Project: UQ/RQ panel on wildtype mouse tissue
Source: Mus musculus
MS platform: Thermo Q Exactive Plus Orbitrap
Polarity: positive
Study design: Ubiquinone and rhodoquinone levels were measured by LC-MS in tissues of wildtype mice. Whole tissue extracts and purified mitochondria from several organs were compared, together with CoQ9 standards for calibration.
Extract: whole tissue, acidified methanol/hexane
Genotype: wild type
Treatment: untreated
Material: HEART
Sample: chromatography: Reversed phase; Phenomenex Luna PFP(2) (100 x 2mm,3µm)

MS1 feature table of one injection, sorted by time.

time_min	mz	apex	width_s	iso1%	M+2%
7.07	842.674	1.1e4	12	-	-
7.08	621.436	2.6e4	44	-	-
7.08	908.680	2.4e4	20	-	-
7.08	610.611	2.3e4	21	-	-
7.08	814.660	1.3e4	5	-	-
7.09	614.489	1.6e4	36	-	-
7.09	861.616	1.6e4	4	-	-
7.09	666.460	1.3e4	31	-	-
7.09	802.594	1.3e4	12	-	-
7.09	874.788	1.2e4	12	-	-
7.09	950.660	1.2e4	12	-	-
7.09	815.651	1.1e4	7	-	-
7.09	961.743	1.1e4	6	-	-
7.09	846.630	1.1e4	14	-	-
7.10	750.526	1.5e4	20	-	-
7.10	931.767	1.5e4	7	-	-
7.12	925.698	2.1e4	8	-	-
7.12	880.615	1.5e4	4	-	-
7.12	796.523	1.3e4	5	-	-
7.13	710.513	1.4e4	26	-	-
7.13	751.521	1.2e4	14	-	-
7.14	934.687	1.7e4	13	-	-
7.14	810.554	1.4e4	12	-	-
7.15	648.470	1.1e4	21	-	-
7.16	716.552	1.9e4	34	-	-
7.16	619.433	1.5e4	12	-	-
7.16	953.708	1.3e4	9	-	-
7.18	723.510	1.5e4	20	-	-
7.19	649.438	2.4e4	21	-	-
7.19	881.643	2.1e4	22	-	-
7.19	882.672	1.9e4	5	-	-
7.19	952.696	1.3e4	7	-	-
7.19	842.682	1.1e4	10	85	-
7.19	864.627	1.1e4	7	-	-
7.20	858.672	2.0e4	21	46	-
7.21	626.667	2.7e4	11	48	-
7.21	927.706	2.0e4	7	-	-
7.21	857.687	1.6e4	3	-	-
7.21	767.532	1.2e4	24	-	-
7.22	732.545	1.2e4	9	-	-
7.22	744.577	1.2e4	8	-	-
7.22	929.694	1.2e4	4	-	-
7.23	880.598	1.5e4	4	-	-
7.23	757.467	1.1e4	9	-	-
7.24	811.575	1.2e4	7	-	-
7.25	686.542	1.6e4	23	41	-
7.26	686.390	2.0e4	4	-	-
7.26	928.701	1.5e4	5	-	-
7.26	887.696	1.4e4	10	-	-
7.26	943.706	1.4e4	6	86	-
7.27	792.578	1.4e4	36	-	-
7.28	701.414	1.5e4	6	48	-
7.29	723.506	1.5e4	24	54	-
7.29	941.724	1.4e4	5	-	-
7.30	639.421	1.3e4	4	-	-
7.30	865.684	1.2e4	6	-	-
7.30	788.603	1.2e4	11	-	-
7.31	813.620	1.2e4	13	-	-
7.32	605.418	1.9e4	14	-	-
7.32	705.506	1.2e4	31	-	-
7.32	992.754	1.2e4	10	-	-
7.32	969.714	1.1e4	10	-	-
7.32	748.548	1.1e4	14	-	-
7.33	775.572	1.7e4	14	-	-
7.33	973.755	1.5e4	14	-	-
7.33	862.610	1.3e4	14	-	-
7.33	645.503	1.3e4	6	-	-
7.33	796.541	1.2e4	3	-	-
7.33	706.506	1.2e4	12	-	-
7.33	901.698	1.2e4	11	-	-
7.34	928.858	2.8e4	6	-	-
7.34	836.575	1.5e4	16	-	-
7.34	643.371	1.3e4	33	-	-
7.34	959.812	1.3e4	5	-	-
7.34	743.436	1.2e4	34	-	-
7.34	838.621	1.2e4	5	-	-
7.34	611.604	1.1e4	4	-	-
7.34	803.607	1.1e4	4	-	-
7.35	943.723	2.2e4	12	-	-
7.35	915.713	2.1e4	18	-	-
7.35	819.596	1.9e4	47	-	-
7.35	801.603	1.7e4	4	-	-
7.35	814.648	1.4e4	10	-	-
7.35	845.618	1.4e4	9	-	-
7.35	889.662	1.4e4	22	-	-
7.35	707.481	1.4e4	34	-	-
7.35	699.399	1.4e4	4	-	-
7.35	689.520	1.2e4	22	-	-
7.35	691.503	1.2e4	12	-	-
7.35	687.402	1.2e4	12	-	-
7.35	847.637	1.1e4	7	-	-
7.36	975.772	2.0e4	9	68	-
7.36	619.430	1.5e4	22	-	-
7.36	940.755	1.3e4	5	-	-
7.36	704.516	1.3e4	47	-	-
7.37	677.473	2.5e4	27	-	-
7.37	810.550	2.0e4	26	-	-
7.37	647.473	2.0e4	66	-	-
7.37	929.868	1.7e4	5	-	-
7.37	965.735	1.6e4	9	90	-
7.37	967.708	1.4e4	14	-	-
7.37	639.410	1.1e4	6	-	-
7.37	906.660	1.1e4	7	-	-
7.38	701.399	1.6e4	10	-	-
7.38	810.567	1.3e4	15	-	-
7.38	730.557	1.2e4	5	-	-
7.40	642.508	1.6e4	7	-	-
7.40	601.520	1.2e4	5	-	-
7.41	941.734	2.2e4	15	-	-
7.41	920.732	2.1e4	4	-	-
7.41	861.611	1.9e4	25	-	-
7.42	858.668	1.7e4	20	-	-
7.42	693.473	1.5e4	11	-	-
7.42	942.762	1.5e4	9	-	-
7.42	814.658	1.4e4	4	-	-
7.42	653.452	1.4e4	18	35	-
7.42	918.721	1.4e4	4	-	-
7.42	661.499	1.3e4	25	-	-
7.42	815.656	1.2e4	4	-	-
7.42	796.549	1.1e4	6	-	-
7.43	639.421	1.6e4	7	-	-
7.43	775.569	1.3e4	5	-	-
7.44	965.722	1.8e4	15	-	-
7.44	914.741	1.5e4	9	-	-
7.44	788.609	1.4e4	38	-	-
7.45	651.453	2.0e4	17	-	-
7.45	775.582	1.5e4	13	-	-
7.46	652.447	1.9e4	18	-	-
7.46	716.554	1.6e4	25	-	-
7.46	614.494	1.6e4	10	-	-
7.47	900.734	1.8e4	4	-	-
7.47	817.603	1.1e4	7	-	-
7.47	646.759	1.1e4	6	-	-
7.48	666.458	1.4e4	8	69	37
7.49	927.709	1.8e4	7	-	-
7.49	660.494	1.6e4	90	-	-
7.49	845.611	1.2e4	9	-	-
7.49	953.728	1.1e4	11	-	-
7.50	642.513	1.7e4	23	-	-
7.50	814.643	1.4e4	2	-	-
7.50	757.448	1.4e4	6	-	-
7.50	675.487	1.1e4	5	-	-
7.52	916.751	1.7e4	10	-	-
7.52	793.591	1.1e4	4	-	-
7.53	914.740	1.9e4	4	-	-
7.53	951.684	1.8e4	29	-	-
7.53	928.712	1.5e4	7	94	-
7.54	939.732	2.7e4	23	-	-
7.54	843.697	1.1e4	12	-	-
7.55	941.717	2.2e4	14	-	-
7.55	614.485	1.4e4	15	-	-
7.55	847.634	1.2e4	6	-	-
7.55	857.761	1.1e4	5	-	-
7.56	915.715	1.9e4	10	-	-
7.57	940.737	2.0e4	25	-	-
7.57	721.489	1.2e4	4	-	-
7.58	851.785	1.5e4	4	-	-
7.58	877.798	1.1e4	4	-	-
7.59	701.411	1.4e4	14	-	-
7.59	946.726	1.3e4	28	-	-
7.60	635.457	2.0e4	6	-	-
7.60	751.510	1.2e4	9	-	-
7.60	645.510	1.2e4	10	-	-
7.60	731.558	1.1e4	8	-	-
7.61	914.726	1.7e4	5	-	-
7.61	723.513	1.6e4	4	-	-
7.61	675.500	1.3e4	18	-	-
7.62	934.692	1.9e4	24	-	-
7.62	889.647	1.5e4	9	-	-
7.62	927.722	1.4e4	5	-	-
7.63	605.521	1.5e4	6	-	-
7.63	929.694	1.5e4	15	-	-
7.63	813.619	1.2e4	20	-	-
7.63	648.477	1.1e4	10	-	-
7.64	732.557	1.6e4	15	-	-
7.64	614.494	1.4e4	9	-	-
7.64	635.468	1.3e4	4	-	-
7.64	690.520	1.1e4	22	-	-
7.65	879.606	2.8e4	68	-	-
7.65	791.539	1.5e4	6	-	-
7.65	859.684	1.2e4	16	-	-
7.66	861.606	1.9e4	33	-	-
7.68	939.741	2.9e4	18	-	-
7.68	666.640	2.4e4	31	-	-
7.68	951.665	1.6e4	6	-	-
7.68	926.704	1.4e4	10	-	-
7.68	639.615	1.3e4	30	-	-
7.68	864.630	1.2e4	48	-	-
7.69	839.655	1.2e4	6	-	-
7.70	757.454	1.2e4	8	-	-
7.70	633.448	1.2e4	6	-	-
7.71	640.592	2.1e4	55	-	-
7.71	914.738	1.6e4	7	-	-
7.71	647.465	1.1e4	6	-	-
7.72	915.701	1.5e4	4	-	-
7.72	762.560	1.2e4	12	-	-
7.73	887.701	1.6e4	20	-	-
7.73	723.515	1.4e4	4	-	-
7.74	872.743	1.5e4	7	-	-
7.74	693.459	1.4e4	4	-	-
7.74	820.598	1.1e4	15	-	-
7.75	905.627	2.1e4	34	-	-
7.75	967.684	1.6e4	15	-	-
7.75	865.681	1.5e4	4	-	-
7.75	953.728	1.3e4	2	-	-
7.75	932.685	1.1e4	19	-	-
7.76	796.521	1.1e4	4	-	-
7.77	610.598	2.3e4	34	-	-
7.77	658.504	1.4e4	5	-	-
7.78	858.669	1.7e4	9	-	-
7.78	633.458	1.2e4	12	-	-
7.78	617.469	1.1e4	12	-	-
7.79	938.730	2.4e4	37	-	-
7.79	817.592	1.5e4	42	-	-
7.79	857.658	1.4e4	7	-	-
7.80	931.683	2.1e4	31	-	-
7.80	882.659	1.8e4	20	-	-
7.80	775.574	1.6e4	30	-	-
7.80	701.412	1.4e4	8	-	-
7.80	945.732	1.4e4	14	-	-
7.80	839.649	1.4e4	4	-	-
7.80	889.660	1.3e4	4	-	-
7.80	840.662	1.2e4	42	-	-
7.80	965.697	1.2e4	4	-	-
7.81	881.641	2.0e4	9	-	-
7.81	880.613	1.8e4	15	-	-
7.81	791.547	1.8e4	38	-	-
7.81	892.683	1.7e4	15	-	-
7.81	647.473	1.7e4	19	-	-
7.81	639.421	1.4e4	11	-	-
7.81	793.576	1.3e4	23	-	-
7.82	649.444	1.9e4	9	-	-
7.82	639.410	1.6e4	21	-	-
7.82	757.464	1.1e4	18	-	-
7.83	936.710	2.6e4	44	-	-
7.83	915.699	1.7e4	3	-	-
7.83	944.718	1.3e4	27	73	-
7.83	675.488	1.2e4	11	-	-
7.84	693.469	1.9e4	15	-	-
7.84	928.713	1.7e4	29	-	-
7.85	723.506	1.5e4	16	-	-
7.85	601.472	1.3e4	4	-	-
7.86	837.590	1.4e4	26	-	-
7.86	792.571	1.3e4	6	-	-
7.86	845.615	1.1e4	15	-	-
7.87	906.845	1.5e4	17	57	-
7.87	645.500	1.1e4	17	-	-
7.87	820.605	1.1e4	13	-	-
7.88	753.504	1.4e4	18	-	-
7.88	661.497	1.3e4	12	-	-
7.89	905.633	2.2e4	18	-	-
7.89	677.476	1.7e4	6	-	-
7.89	949.658	1.6e4	18	-	-
7.90	767.531	1.4e4	38	-	-
7.90	777.573	1.2e4	9	-	-
7.90	842.675	1.1e4	16	-	-
7.91	713.440	1.9e4	5	-	-
7.91	635.462	1.7e4	21	-	-
7.91	836.578	1.6e4	23	-	-
7.91	866.694	1.4e4	5	-	-
7.91	691.503	1.2e4	5	-	-
7.92	621.437	2.8e4	14	-	-
7.92	886.705	2.5e4	17	-	-
7.92	929.694	2.0e4	8	-	-
7.92	658.511	1.8e4	20	-	-
7.92	655.379	1.7e4	6	-	-
7.92	801.598	1.6e4	35	-	-
7.92	813.624	1.4e4	10	-	-
7.92	787.592	1.4e4	27	-	-
7.92	839.640	1.3e4	9	-	-
7.92	862.601	1.2e4	31	-	-
7.92	969.708	1.2e4	7	-	-
7.92	643.372	1.2e4	13	-	-
7.94	870.720	2.3e4	39	-	-
7.94	943.716	2.0e4	29	-	-
7.94	927.707	2.0e4	24	-	-
7.94	889.660	1.5e4	17	-	-
7.94	732.546	1.4e4	13	-	-
7.94	916.696	1.2e4	8	-	-
7.94	774.580	1.1e4	21	-	-
7.94	759.568	1.1e4	17	-	-
7.95	610.613	2.2e4	10	-	-
7.95	918.705	1.9e4	49	-	-
7.95	701.399	1.6e4	19	-	-
7.95	619.433	1.6e4	21	-	-
7.95	747.533	1.2e4	49	-	-
7.96	834.598	1.3e4	13	-	-
7.96	648.470	1.2e4	12	-	-
7.97	670.423	1.2e4	14	-	-
7.97	787.585	1.2e4	4	-	-
7.98	614.490	1.8e4	20	-	-
7.98	940.744	1.3e4	3	-	-
7.98	967.682	1.1e4	5	-	-
7.99	953.724	1.4e4	13	-	-
7.99	751.523	1.3e4	12	-	-
8.00	686.394	2.3e4	9	-	-
8.00	610.598	2.0e4	8	-	-
8.01	934.695	1.7e4	1	-	-
8.01	710.514	1.6e4	17	-	-
8.01	887.707	1.8e4	2	-	-
8.01	928.196	1.3e4	4	-	-
8.01	645.513	1.3e4	2	-	-
8.01	792.575	1.2e4	2	-	-
8.01	915.713	2.2e4	8	-	-
8.01	753.510	1.7e4	10	-	-
8.01	786.598	1.1e4	14	-	-
8.02	840.659	1.1e4	1	-	-
8.02	881.648	2.5e4	3	-	-
8.02	934.711	1.8e4	1	-	-
8.02	727.465	1.5e4	6	-	-
8.02	862.603	1.1e4	3	-	-
8.02	649.441	2.1e4	15	41	-
8.02	814.645	1.7e4	25	53	-
8.02	661.498	1.4e4	7	-	-
8.02	810.551	1.4e4	18	-	-
8.02	750.520	1.3e4	5	-	-
8.02	647.464	1.3e4	2	-	-
8.02	662.738	1.2e4	26	-	-
8.03	879.600	2.3e4	8	-	-
8.03	677.479	1.6e4	2	-	-
8.03	750.528	1.5e4	12	-	-
8.03	751.511	1.4e4	2	-	-
8.03	788.607	1.2e4	8	-	-
8.03	762.560	1.2e4	22	-	-
8.04	841.680	1.9e4	2	-	-
8.04	949.656	1.7e4	2	-	-
8.04	940.739	1.6e4	11	-	-
8.04	924.778	1.5e4	1	-	-
8.04	906.648	1.2e4	3	-	-
8.04	969.719	1.2e4	4	-	-
8.04	944.720	1.2e4	5	-	-
8.04	948.282	1.3e4	10	-	-
8.04	675.499	1.1e4	4	-	-
8.05	886.702	2.3e4	18	-	-
8.05	927.188	2.3e4	10	-	-
8.05	914.733	1.7e4	11	-	-
8.05	706.499	1.4e4	8	-	-
8.05	845.614	1.2e4	3	-	-
8.05	633.451	1.1e4	2	-	-
8.05	673.509	1.1e4	2	-	-
8.05	611.605	1.1e4	2	-	-
8.05	881.640	2.2e4	1	-	-
8.05	952.785	2.1e4	2	-	-
8.05	929.189	1.9e4	9	-	-
8.05	926.758	1.5e4	3	-	-
8.05	639.421	1.4e4	1	-	-
8.05	945.722	1.3e4	8	-	-
8.05	693.460	1.7e4	3	-	-
8.05	858.671	1.7e4	11	-	-
8.05	691.502	1.3e4	1	-	-
8.05	837.588	1.3e4	9	-	-
8.05	961.814	1.2e4	2	-	-
8.05	621.439	2.8e4	5	-	-
8.05	716.553	1.9e4	59	-	-
8.05	865.678	1.6e4	5	-	-
8.05	705.505	1.3e4	10	-	-
8.06	610.612	2.2e4	2	-	-
8.06	707.485	1.8e4	23	-	-
8.06	914.747	1.5e4	1	-	-
8.06	701.411	1.3e4	5	-	-
8.06	946.726	1.3e4	6	81	-
8.06	757.465	1.2e4	9	-	-
8.06	792.573	1.2e4	3	-	-
8.06	810.569	1.2e4	2	-	-
8.06	785.578	1.1e4	9	-	-
8.06	775.569	1.5e4	1	-	-
8.06	796.544	1.4e4	9	-	-
8.06	793.576	1.3e4	3	-	-
8.06	949.662	1.3e4	2	-	-
8.06	927.721	1.7e4	1	-	-
8.06	810.552	1.5e4	3	-	-
8.06	949.283	1.2e4	13	-	-
8.07	950.283	1.2e4	13	-	-
8.07	648.466	1.2e4	6	-	-
8.07	733.542	1.2e4	23	-	-
8.07	928.721	1.4e4	4	-	-
8.07	899.751	1.2e4	1	-	-
8.07	911.258	1.2e4	9	-	-
8.07	936.811	1.1e4	2	-	-
8.07	935.706	2.0e4	2	-	-
8.07	746.561	1.1e4	9	-	-
8.07	952.798	2.5e4	3	-	-
8.07	638.612	2.0e4	2	-	-
8.07	929.704	1.2e4	3	-	-
8.07	930.190	1.1e4	13	62	-
8.08	881.649	2.2e4	6	-	-
8.08	977.798	1.7e4	3	-	-
8.08	841.681	1.6e4	2	-	-
8.08	924.773	1.5e4	2	-	-
8.08	642.512	1.7e4	18	-	-
8.08	737.554	2.6e4	23	-	-
8.08	935.681	2.9e4	2	-	-
8.08	686.399	2.6e4	3	45	-
8.08	928.190	2.0e4	9	-	-
8.08	836.574	1.5e4	1	-	-
8.08	751.523	1.5e4	6	-	-
8.08	978.799	1.3e4	6	-	-
8.08	839.655	1.2e4	2	-	-
8.09	610.613	1.9e4	1	-	-
8.09	617.468	1.2e4	4	-	-
